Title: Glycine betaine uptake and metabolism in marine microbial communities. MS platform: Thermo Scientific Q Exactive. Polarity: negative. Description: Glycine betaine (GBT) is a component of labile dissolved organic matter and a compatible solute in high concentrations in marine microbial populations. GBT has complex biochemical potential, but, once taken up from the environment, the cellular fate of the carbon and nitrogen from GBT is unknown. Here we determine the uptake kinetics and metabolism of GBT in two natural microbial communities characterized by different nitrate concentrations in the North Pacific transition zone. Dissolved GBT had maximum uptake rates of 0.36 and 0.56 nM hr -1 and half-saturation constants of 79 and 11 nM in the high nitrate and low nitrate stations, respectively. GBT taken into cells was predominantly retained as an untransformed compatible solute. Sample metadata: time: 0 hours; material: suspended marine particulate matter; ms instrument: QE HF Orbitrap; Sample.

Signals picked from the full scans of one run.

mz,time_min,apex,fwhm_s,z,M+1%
66.008,19.71,7.0e5,13,-,-
107.024,19.71,4.9e5,8,-,-
111.055,19.71,3.1e5,10,-,-
69.008,19.71,2.5e5,8,-,-
67.029,19.71,2.2e5,9,-,-
108.055,19.71,1.4e5,12,-,-
161.082,19.71,1.3e5,10,-,-
179.057,19.71,1.3e5,9,-,-
100.003,19.71,1.1e5,14,-,-
146.054,19.71,1.0e5,8,-,-
117.018,19.73,1.2e5,11,-,-
191.093,19.73,1.2e5,6,-,-
244.903,19.74,1.3e5,14,-,-
256.946,19.74,9.7e4,7,-,-
76.969,19.74,9.1e4,9,-,-
127.050,19.76,1.2e5,8,-,-
162.959,19.78,1.2e5,13,-,-
338.896,19.81,1.5e5,6,-,-
171.138,19.82,9.7e4,7,-,-
93.008,19.84,2.8e5,9,-,-
61.027,19.87,2.7e5,23,-,-
148.961,19.89,3.8e5,284,-,-
286.889,19.89,1.1e5,8,-,-
245.914,19.90,1.5e5,7,-,-
339.904,19.92,1.0e5,15,-,-
61.001,19.93,6.5e5,12,-,-
105.935,19.93,1.1e5,19,-,-
179.057,19.93,1.0e5,12,-,-
119.060,19.93,8.6e4,7,-,-
100.039,19.95,1.6e5,20,-,-
280.906,19.98,2.1e5,39,-,-
165.018,19.98,1.2e5,23,-,-
166.053,20.00,1.1e5,8,-,-
61.005,20.01,2.2e5,20,-,-
110.043,20.01,7.7e4,8,-,-
129.091,20.03,1.1e5,8,-,-
304.920,20.03,9.6e4,7,-,-
61.017,20.04,4.8e5,12,-,-
84.008,20.04,1.1e5,31,-,-
60.957,20.06,2.6e5,55,-,-
72.008,20.06,1.4e5,13,-,-
122.035,20.09,7.8e5,7,-,-
121.051,20.09,6.8e5,16,-,-
120.056,20.09,6.8e5,15,-,-
131.035,20.09,6.6e5,9,-,-
118.040,20.09,6.5e5,9,-,-
105.045,20.09,6.2e5,15,-,-
66.008,20.09,5.6e5,8,-,-
150.066,20.09,5.2e5,15,-,-
95.024,20.09,4.9e5,6,-,-
133.051,20.09,4.6e5,11,-,-
107.024,20.09,4.3e5,6,-,-
123.055,20.09,4.2e5,26,-,-
162.066,20.09,3.7e5,8,-,-
160.051,20.09,3.1e5,16,-,-
65.997,20.09,2.7e5,42,-,-
99.019,20.09,2.7e5,10,-,-
144.056,20.09,2.6e5,11,-,-
177.077,20.09,2.6e5,17,-,-
152.046,20.09,2.4e5,43,-,-
133.040,20.09,2.0e5,9,-,-
190.073,20.09,2.0e5,38,-,-
201.078,20.09,1.9e5,12,-,-
228.089,20.09,1.9e5,9,-,-
146.035,20.09,1.8e5,10,-,-
113.034,20.09,1.7e5,27,-,-
96.056,20.09,1.6e5,23,-,-
216.089,20.09,1.6e5,10,-,-
151.050,20.09,1.6e5,9,-,-
123.019,20.09,1.2e5,7,-,-
108.055,20.09,1.2e5,13,-,-
243.100,20.09,1.1e5,8,-,-
133.984,20.09,1.1e5,23,-,-
101.034,20.09,9.9e4,16,-,-
60.869,20.11,5.2e5,12,-,-
161.046,20.11,1.8e5,12,-,-
164.046,20.11,1.5e5,16,-,-
134.071,20.11,1.1e5,13,-,-
232.924,20.11,1.0e5,21,-,-
206.952,20.14,2.2e5,57,-,-
101.023,20.14,1.5e5,15,-,-
339.904,20.14,1.2e5,15,-,-
100.003,20.15,1.2e5,29,-,-
96.969,20.15,1.1e5,18,-,-
90.009,20.17,5.3e5,5,-,-
93.008,20.17,3.3e5,6,-,-
116.024,20.17,2.7e5,8,-,-
265.910,20.17,1.6e5,15,-,-
89.013,20.17,1.4e5,15,-,-
94.029,20.17,1.3e5,12,-,-
286.888,20.18,1.2e5,9,-,-
190.974,20.20,1.8e5,33,-,-
60.974,20.20,1.3e5,8,-,-
256.911,20.22,2.0e5,11,-,-
244.903,20.22,1.5e5,10,-,-
178.061,20.22,1.4e5,20,-,-
127.050,20.22,1.1e5,24,-,-
108.038,20.23,1.5e5,29,-,-
191.057,20.23,1.1e5,12,-,-
135.030,20.23,1.0e5,8,-,-
245.914,20.25,1.4e5,7,-,-
117.019,20.26,1.3e5,32,-,-
266.411,20.26,1.2e5,16,-,-
304.920,20.26,1.2e5,8,-,-
157.011,20.26,1.2e5,7,-,-
61.001,20.29,9.0e5,7,-,-
61.017,20.29,4.7e5,8,-,-
61.998,20.31,1.5e5,6,-,-
139.050,20.31,1.4e5,28,-,-
66.009,20.33,5.6e5,7,-,-
76.003,20.33,2.2e5,6,-,-
272.924,20.33,1.7e5,69,-,-
61.027,20.34,2.9e5,39,-,-
203.928,20.34,1.6e5,33,-,-
60.869,20.36,5.4e5,8,-,-
61.036,20.36,2.6e5,13,-,-
60.974,20.36,1.5e5,8,-,-
133.059,20.36,1.1e5,12,-,-
110.043,20.36,9.9e4,7,-,-
227.891,20.37,1.6e5,39,-,-
148.051,20.39,8.4e5,9,-,-
131.035,20.39,7.8e5,9,-,-
130.040,20.39,6.1e5,9,-,-
90.009,20.39,4.6e5,8,-,-
187.062,20.39,2.9e5,14,-,-
202.073,20.39,2.8e5,14,-,-
198.078,20.39,2.6e5,22,-,-
172.062,20.39,2.5e5,18,-,-
201.078,20.39,1.9e5,22,-,-
133.040,20.39,1.9e5,28,-,-
174.067,20.39,1.8e5,8,-,-
116.024,20.39,1.7e5,18,-,-
191.057,20.39,1.6e5,10,-,-
135.055,20.39,1.4e5,6,-,-
94.029,20.39,1.3e5,10,-,-
222.930,20.39,1.1e5,25,-,-
165.077,20.39,9.8e4,9,-,-
203.093,20.39,6.2e4,8,-,-
89.023,20.40,1.1e5,11,-,-
211.917,20.40,1.0e5,15,-,-
346.877,20.40,1.0e5,10,-,-
236.915,20.42,1.2e5,7,-,-
232.924,20.42,1.1e5,21,-,-
61.016,20.44,8.8e5,5,-,-
171.138,20.44,1.4e5,32,-,-
110.024,20.44,9.0e4,8,-,-
249.970,20.45,1.5e5,30,-,-
61.998,20.47,1.9e5,7,-,-
80.011,20.47,8.9e4,8,-,-
132.983,20.48,3.6e5,29,-,-
72.008,20.48,1.5e5,29,-,-
193.072,20.48,1.5e5,18,-,-
120.019,20.48,1.1e5,11,-,-
134.071,20.48,8.8e4,9,-,-
238.948,20.50,2.5e5,21,-,-
165.019,20.50,1.1e5,16,-,-
61.036,20.51,2.4e5,18,-,-
228.070,20.53,8.8e4,10,-,-
265.910,20.55,1.7e5,10,-,-
123.901,20.55,1.3e5,19,-,-
60.869,20.56,4.6e5,8,-,-
93.008,20.58,2.9e5,7,-,-
177.077,20.58,2.9e5,20,-,-
173.082,20.58,2.2e5,15,-,-
166.061,20.58,1.9e5,70,-,-
140.045,20.58,1.9e5,5,-,-
146.035,20.58,1.9e5,18,-,-
216.089,20.58,1.7e5,18,-,-
191.093,20.58,1.4e5,8,-,-
84.008,20.58,1.3e5,18,-,-
84.019,20.58,1.3e5,8,-,-
131.035,20.59,6.0e5,6,-,-
157.051,20.59,3.7e5,6,-,-
189.077,20.59,3.3e5,5,-,-
119.024,20.59,2.5e5,6,-,-
73.028,20.59,2.3e5,52,-,-
134.981,20.59,1.5e5,53,-,-
253.903,20.59,1.4e5,24,-,-
184.062,20.59,1.4e5,16,-,-
165.077,20.59,1.4e5,13,-,-
101.034,20.59,1.3e5,27,-,-
227.886,20.62,2.1e5,20,-,-
222.930,20.62,9.8e4,14,-,-
80.011,20.66,9.4e4,9,-,-
244.903,20.67,1.6e5,14,-,-
108.038,20.67,1.4e5,13,-,-
346.877,20.67,1.2e5,11,-,-
60.947,20.69,3.2e5,26,-,-
61.005,20.69,2.1e5,16,-,-
129.091,20.69,1.4e5,12,-,-
96.969,20.70,1.2e5,14,-,-
135.055,20.70,1.1e5,11,-,-
105.935,20.70,9.1e4,10,-,-
338.896,20.70,7.9e4,7,-,-
61.001,20.72,6.8e5,4,-,-
60.980,20.72,1.8e5,11,-,-
214.080,20.73,2.2e5,14,-,-
210.078,20.73,1.4e5,11,-,-
249.970,20.73,1.3e5,15,-,-
165.019,20.75,1.1e5,22,-,-
138.019,20.75,1.0e5,40,-,-
66.008,20.77,6.2e5,4,-,-
95.024,20.77,5.2e5,6,-,-
107.024,20.77,4.5e5,6,-,-
108.019,20.77,4.1e5,6,-,-
61.027,20.77,2.4e5,22,-,-
152.046,20.77,2.1e5,9,-,-
161.046,20.77,1.7e5,11,-,-
96.008,20.77,1.7e5,10,-,-
120.019,20.77,1.5e5,11,-,-
135.030,20.77,1.2e5,6,-,-
157.011,20.77,9.1e4,9,-,-
60.869,20.78,5.9e5,7,-,-
96.055,20.78,1.6e5,13,-,-
173.082,20.78,1.5e5,23,-,-
253.902,20.81,1.8e5,9,-,-
244.903,20.81,1.7e5,40,-,-
286.888,20.81,1.6e5,9,-,-
214.933,20.86,1.5e5,27,-,-
89.023,20.88,9.1e4,19,-,-
203.928,20.89,1.6e5,26,-,-
133.984,20.89,1.1e5,11,-,-
166.053,20.89,1.1e5,6,-,-
232.924,20.89,9.7e4,24,-,-
164.046,20.91,2.7e5,5,-,-
227.890,20.91,1.9e5,22,-,-
113.034,20.91,1.7e5,27,-,-
193.072,20.91,1.2e5,15,-,-
117.018,20.91,1.1e5,24,-,-
61.004,20.92,2.4e5,28,-,-
84.019,20.92,2.0e5,15,-,-
140.045,20.92,1.8e5,10,-,-
61.027,20.94,2.6e5,7,-,-
61.006,20.94,1.9e5,13,-,-
100.003,20.94,9.8e4,10,-,-
222.930,20.94,9.6e4,7,-,-
90.009,20.96,3.7e5,6,-,-
216.089,20.96,1.8e5,38,-,-
232.084,20.96,1.3e5,5,-,-
60.869,20.97,5.9e5,4,-,-
94.029,20.97,1.3e5,12,-,-
101.034,20.97,1.1e5,8,-,-
128.034,21.00,1.1e5,5,-,-
175.062,21.07,4.5e5,5,-,-
178.062,21.07,2.0e5,14,-,-
127.050,21.07,1.7e5,5,-,-
179.057,21.07,1.4e5,13,-,-
256.891,21.07,1.0e5,9,-,-
253.903,21.08,1.9e5,26,-,-
104.024,21.08,1.0e5,14,-,-
61.001,21.10,8.0e5,16,-,-
214.080,21.11,1.6e5,22,-,-
60.973,21.15,1.4e5,11,-,-
60.979,21.16,1.9e5,20,-,-
286.889,21.16,1.2e5,14,-,-
165.018,21.16,1.0e5,19,-,-
249.970,21.18,1.1e5,14,-,-
60.869,21.19,5.9e5,11,-,-
61.036,21.19,2.5e5,22,-,-
227.886,21.21,1.8e5,9,-,-
171.138,21.21,1.5e5,34,-,-
346.877,21.21,1.0e5,9,-,-
289.897,21.21,8.0e4,9,-,-
69.008,21.24,1.6e5,12,-,-
210.078,21.26,1.1e5,11,-,-
60.956,21.27,2.3e5,27,-,-
61.998,21.27,1.7e5,6,-,-
138.030,21.27,1.4e5,12,-,-
123.019,21.27,1.3e5,9,-,-
134.071,21.27,1.1e5,10,-,-
107.037,21.27,9.9e4,7,-,-
228.089,21.29,1.2e5,10,-,-
76.969,21.29,1.1e5,9,-,-
191.093,21.29,1.0e5,10,-,-
205.073,21.29,9.5e4,6,-,-
265.910,21.30,1.7e5,24,-,-
245.914,21.30,1.2e5,8,-,-
139.050,21.30,1.2e5,10,-,-
185.082,21.30,1.0e5,11,-,-
183.067,21.30,6.4e4,8,-,-
61.017,21.33,5.6e5,16,-,-
116.024,21.33,1.7e5,11,-,-
164.082,21.33,1.6e5,11,-,-
146.035,21.33,1.5e5,15,-,-
63.999,21.33,1.4e5,25,-,-
214.933,21.33,1.2e5,28,-,-
120.019,21.35,1.0e5,6,-,-
247.912,21.35,9.6e4,4,-,-
151.062,21.35,8.2e4,8,-,-
61.017,21.37,8.1e5,10,-,-
61.114,21.37,5.9e5,17,-,-
60.870,21.37,5.8e5,5,-,-
191.057,21.40,1.1e5,10,-,-
60.957,21.41,2.6e5,9,-,-
102.055,21.41,1.1e5,9,-,-
100.984,21.44,2.8e5,11,-,-
285.906,21.44,1.3e5,13,-,-
162.959,21.46,1.1e5,7,-,-
107.043,21.49,2.5e5,15,-,-
173.082,21.49,1.8e5,5,-,-
227.889,21.49,1.6e5,10,-,-
171.067,21.51,4.9e5,5,-,-
157.051,21.51,4.7e5,6,-,-
146.071,21.51,2.2e5,8,-,-
144.056,21.51,1.9e5,21,-,-
172.062,21.51,1.7e5,23,-,-
201.078,21.51,1.5e5,19,-,-
